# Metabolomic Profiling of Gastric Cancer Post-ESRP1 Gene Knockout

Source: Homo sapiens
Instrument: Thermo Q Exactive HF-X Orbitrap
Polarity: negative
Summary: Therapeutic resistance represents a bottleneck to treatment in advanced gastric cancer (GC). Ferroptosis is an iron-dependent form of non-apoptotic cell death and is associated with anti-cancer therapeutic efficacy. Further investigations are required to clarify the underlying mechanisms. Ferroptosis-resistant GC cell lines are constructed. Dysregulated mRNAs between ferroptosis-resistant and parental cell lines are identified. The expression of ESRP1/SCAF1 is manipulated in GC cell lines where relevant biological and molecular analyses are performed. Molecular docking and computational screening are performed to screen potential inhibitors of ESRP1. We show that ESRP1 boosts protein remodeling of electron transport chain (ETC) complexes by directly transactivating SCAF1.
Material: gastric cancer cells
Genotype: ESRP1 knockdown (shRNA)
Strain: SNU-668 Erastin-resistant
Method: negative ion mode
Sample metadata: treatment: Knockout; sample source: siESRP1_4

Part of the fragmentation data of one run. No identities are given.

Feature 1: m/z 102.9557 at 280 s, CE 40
m_z <- c(74.9929, 92.9593)
abundance <- c(57, 100)

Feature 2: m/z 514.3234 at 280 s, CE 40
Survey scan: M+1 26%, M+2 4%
m_z <- c(58.0016, 61.9872, 64.3869, 148.3449, 195.8866, 221.2832, 265.6461)
abundance <- c(2, 100, 2, 2, 2, 2, 2)

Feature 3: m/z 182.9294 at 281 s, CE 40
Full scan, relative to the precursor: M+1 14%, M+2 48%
m_z <- c(61.9873, 182.9293)
abundance <- c(100, 50)

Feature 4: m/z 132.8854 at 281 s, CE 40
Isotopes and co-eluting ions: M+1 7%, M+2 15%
m_z <- c(92.0244, 99.9252, 115.0672, 115.9195, 132.8860)
abundance <- c(8, 4, 3, 6, 100)

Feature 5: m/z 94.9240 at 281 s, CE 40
m_z <- c(78.9580, 79.9562, 94.9238)
abundance <- c(100, 11, 63)

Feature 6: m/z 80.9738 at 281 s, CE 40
m_z <- c(79.0014)
abundance <- c(100)

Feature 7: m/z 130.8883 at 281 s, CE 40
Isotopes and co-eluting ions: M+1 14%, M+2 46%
m_z <- c(102.9874, 130.8883)
abundance <- c(5, 100)

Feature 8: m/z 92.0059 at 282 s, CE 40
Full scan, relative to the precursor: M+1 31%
m_z <- c(60.4136)
abundance <- c(100)

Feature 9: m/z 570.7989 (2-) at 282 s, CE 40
m_z <- c(120.4915, 122.6917, 137.0718, 145.0971, 172.1080, 303.0802, 494.2580, 495.2626, 543.4665, 555.7903, 570.8069, 599.3127)
abundance <- c(13, 14, 16, 100, 20, 19, 91, 38, 14, 33, 33, 39)

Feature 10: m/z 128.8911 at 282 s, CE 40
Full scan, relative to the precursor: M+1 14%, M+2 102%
m_z <- c(61.9872, 88.0394, 102.9878, 128.8913)
abundance <- c(2, 1, 3, 100)

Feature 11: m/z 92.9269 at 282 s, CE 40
m_z <- c(92.9270)
abundance <- c(100)

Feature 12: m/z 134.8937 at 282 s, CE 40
m_z <- c(92.0241, 99.9247, 134.8933)
abundance <- c(6, 5, 100)

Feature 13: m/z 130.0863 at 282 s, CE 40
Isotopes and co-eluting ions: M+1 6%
m_z <- c(51.9853, 102.9877, 130.0863)
abundance <- c(6, 44, 100)

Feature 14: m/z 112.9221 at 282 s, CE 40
m_z <- c(63.9103, 97.9308, 102.9883, 112.9222)
abundance <- c(10, 8, 20, 100)

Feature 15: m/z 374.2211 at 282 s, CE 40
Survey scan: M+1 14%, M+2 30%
m_z <- c(103.3641, 307.5575, 374.2242)
abundance <- c(36, 37, 100)

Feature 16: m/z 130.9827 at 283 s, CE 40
m_z <- c(102.9873, 115.9185)
abundance <- c(100, 31)

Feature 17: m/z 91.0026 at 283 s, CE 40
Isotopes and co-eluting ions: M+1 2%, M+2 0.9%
m_z <- c(90.9328)
abundance <- c(100)

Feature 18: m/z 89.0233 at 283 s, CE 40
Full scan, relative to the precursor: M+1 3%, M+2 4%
m_z <- c(71.0130, 87.0072, 89.0234)
abundance <- c(2, 2, 100)

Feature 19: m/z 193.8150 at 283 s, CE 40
m_z <- c(61.9872, 158.8459, 160.8413, 193.8150)
abundance <- c(4, 10, 100, 4)

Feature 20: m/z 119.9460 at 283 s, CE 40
m_z <- c(61.9873, 65.9599, 76.9632, 92.9585)
abundance <- c(100, 7, 7, 56)

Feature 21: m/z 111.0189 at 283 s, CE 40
m_z <- c(84.8031, 97.4450, 111.0192)
abundance <- c(14, 16, 100)

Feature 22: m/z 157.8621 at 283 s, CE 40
m_z <- c(61.9873, 70.9979, 86.9927, 100.9326, 102.9877, 114.9876, 115.9195, 125.8722, 127.8695, 130.9827, 131.9840, 157.8638)
abundance <- c(54, 10, 19, 3, 31, 19, 3, 6, 2, 100, 7, 11)

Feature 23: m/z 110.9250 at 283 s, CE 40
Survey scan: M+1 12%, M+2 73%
m_z <- c(52.7289, 110.9251)
abundance <- c(7, 100)

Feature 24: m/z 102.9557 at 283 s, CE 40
m_z <- c(92.9583)
abundance <- c(100)

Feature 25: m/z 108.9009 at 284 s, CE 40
m_z <- c(66.2145, 74.0454, 80.1320)
abundance <- c(98, 96, 100)

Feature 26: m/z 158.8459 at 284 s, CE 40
m_z <- c(61.9873, 70.9978, 86.9927, 87.9938, 102.9876, 103.9887, 114.9876, 115.9197, 115.9888, 127.8692, 130.9827, 131.9839, 132.9801, 141.8673, 158.8458)
abundance <- c(14, 10, 18, 3, 31, 4, 18, 3, 2, 3, 100, 14, 5, 2, 13)

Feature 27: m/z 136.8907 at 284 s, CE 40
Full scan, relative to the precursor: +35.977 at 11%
m_z <- c(61.9873, 94.9300, 96.9586, 110.9250, 136.8909)
abundance <- c(5, 25, 2, 100, 28)

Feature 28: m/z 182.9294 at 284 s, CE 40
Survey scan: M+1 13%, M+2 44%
m_z <- c(61.9873, 146.9693, 182.9293)
abundance <- c(100, 2, 49)

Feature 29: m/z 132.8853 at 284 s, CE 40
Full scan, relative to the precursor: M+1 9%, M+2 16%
m_z <- c(92.0241, 99.9249, 115.9204, 132.8857)
abundance <- c(5, 7, 4, 100)

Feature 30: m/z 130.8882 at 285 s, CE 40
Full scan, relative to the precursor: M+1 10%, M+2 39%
m_z <- c(79.9248, 102.9874, 115.9196, 128.0309, 130.8882)
abundance <- c(1, 5, 1, 1, 100)

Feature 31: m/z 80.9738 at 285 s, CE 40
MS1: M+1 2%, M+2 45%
m_z <- c(51.9766, 64.0470, 66.0718, 71.9392, 75.0993)
abundance <- c(56, 71, 100, 82, 72)

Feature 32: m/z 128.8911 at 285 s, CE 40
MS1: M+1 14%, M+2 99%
m_z <- c(74.8511, 102.9877, 128.8911)
abundance <- c(1, 3, 100)

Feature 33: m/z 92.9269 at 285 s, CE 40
m_z <- c(51.0862, 55.5373, 92.9270)
abundance <- c(5, 5, 100)

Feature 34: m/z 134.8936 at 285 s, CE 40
m_z <- c(74.8983, 92.0243, 99.9250, 134.8938)
abundance <- c(1, 7, 4, 100)

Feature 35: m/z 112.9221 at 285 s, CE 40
m_z <- c(65.0492, 97.9300, 102.9875, 112.9217)
abundance <- c(9, 11, 16, 100)

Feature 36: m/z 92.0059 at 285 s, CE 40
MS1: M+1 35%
m_z <- c(61.6786)
abundance <- c(100)

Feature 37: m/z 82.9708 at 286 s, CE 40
m_z <- c(52.2032, 52.6156, 53.3767, 56.8093, 58.7817, 59.5802, 59.8811, 60.4225, 61.5420, 62.7899, 69.2169, 73.1652, 73.7952, 73.9091, 78.4855, 80.4213)
abundance <- c(77, 64, 74, 71, 100, 78, 66, 88, 65, 79, 69, 78, 75, 74, 65, 71)

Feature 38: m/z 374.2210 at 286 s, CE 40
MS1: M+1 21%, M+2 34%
m_z <- c(160.1706, 190.1970, 215.0457, 303.0870, 374.2200)
abundance <- c(34, 40, 77, 89, 100)

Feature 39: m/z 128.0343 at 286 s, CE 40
m_z <- c(51.0201, 60.8958, 128.0343)
abundance <- c(19, 18, 100)

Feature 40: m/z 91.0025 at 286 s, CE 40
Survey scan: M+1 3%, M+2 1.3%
m_z <- c(70.1690, 70.7188, 80.6804, 81.0542)
abundance <- c(76, 100, 80, 87)

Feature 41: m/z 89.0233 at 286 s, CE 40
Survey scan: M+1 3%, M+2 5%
m_z <- c(69.7149, 71.0126, 87.0074, 89.0233)
abundance <- c(1, 2, 3, 100)

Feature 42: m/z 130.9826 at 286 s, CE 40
m_z <- c(102.9879, 103.9879, 115.9194)
abundance <- c(100, 43, 50)

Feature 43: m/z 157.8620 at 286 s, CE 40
m_z <- c(61.9872, 70.9977, 86.9927, 100.9328, 102.9876, 114.9877, 115.9202, 122.8940, 125.8725, 127.8692, 130.9826, 131.9837, 157.8633)
abundance <- c(62, 10, 17, 3, 32, 20, 4, 2, 6, 3, 100, 6, 12)

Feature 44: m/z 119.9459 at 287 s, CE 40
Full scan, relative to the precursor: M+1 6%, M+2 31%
m_z <- c(61.9873, 76.9633, 77.0204, 92.9589)
abundance <- c(100, 13, 7, 67)

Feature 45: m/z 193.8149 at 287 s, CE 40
m_z <- c(61.9873, 158.8457, 160.8412, 193.8148)
abundance <- c(4, 10, 100, 5)

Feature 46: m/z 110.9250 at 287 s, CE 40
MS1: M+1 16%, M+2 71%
m_z <- c(52.0424, 110.9248)
abundance <- c(7, 100)

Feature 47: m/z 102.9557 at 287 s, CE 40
m_z <- c(52.3953, 60.5645, 74.9929, 92.9586)
abundance <- c(82, 80, 100, 98)

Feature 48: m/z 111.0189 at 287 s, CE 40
m_z <- c(69.6137, 91.0700, 111.0183)
abundance <- c(14, 13, 100)

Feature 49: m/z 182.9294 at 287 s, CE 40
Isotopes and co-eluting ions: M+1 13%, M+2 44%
m_z <- c(61.9873, 182.9293)
abundance <- c(100, 55)

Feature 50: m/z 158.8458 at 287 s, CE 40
m_z <- c(61.9872, 70.9978, 86.9927, 87.9937, 100.9325, 102.9877, 103.9885, 104.9851, 114.9877, 115.9198, 115.9885, 127.8690, 130.9827, 131.9839, 132.9796, 141.8673, 158.8458)
abundance <- c(15, 12, 20, 3, 2, 33, 4, 2, 19, 3, 3, 4, 100, 14, 5, 3, 12)

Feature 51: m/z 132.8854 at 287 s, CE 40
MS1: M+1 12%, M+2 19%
m_z <- c(80.1140, 92.0245, 99.9236, 107.0360, 115.9193, 132.8854)
abundance <- c(3, 5, 3, 3, 6, 100)

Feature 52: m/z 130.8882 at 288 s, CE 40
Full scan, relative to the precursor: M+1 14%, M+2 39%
m_z <- c(102.9876, 115.9189, 130.8883)
abundance <- c(4, 1, 100)

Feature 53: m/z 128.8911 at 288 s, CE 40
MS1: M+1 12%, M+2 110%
m_z <- c(61.9874, 102.9873, 128.8912)
abundance <- c(2, 3, 100)

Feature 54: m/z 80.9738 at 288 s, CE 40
m_z <- c(80.9157)
abundance <- c(100)

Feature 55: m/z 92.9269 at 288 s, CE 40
m_z <- c(55.4640, 80.1186, 85.0652, 92.9268)
abundance <- c(4, 4, 4, 100)

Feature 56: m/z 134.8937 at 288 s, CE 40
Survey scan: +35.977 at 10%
m_z <- c(61.9878, 92.0242, 99.9254, 134.8940)
abundance <- c(1, 7, 5, 100)

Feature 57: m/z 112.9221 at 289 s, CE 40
m_z <- c(57.3126, 102.9875, 112.9222)
abundance <- c(9, 25, 100)

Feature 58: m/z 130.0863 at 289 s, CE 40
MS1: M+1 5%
m_z <- c(102.9879, 130.0860)
abundance <- c(37, 100)

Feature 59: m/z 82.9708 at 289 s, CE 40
m_z <- c(69.8541, 80.2277)
abundance <- c(100, 98)

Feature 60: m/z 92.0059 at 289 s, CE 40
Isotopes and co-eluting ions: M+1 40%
m_z <- c(66.9883)
abundance <- c(100)
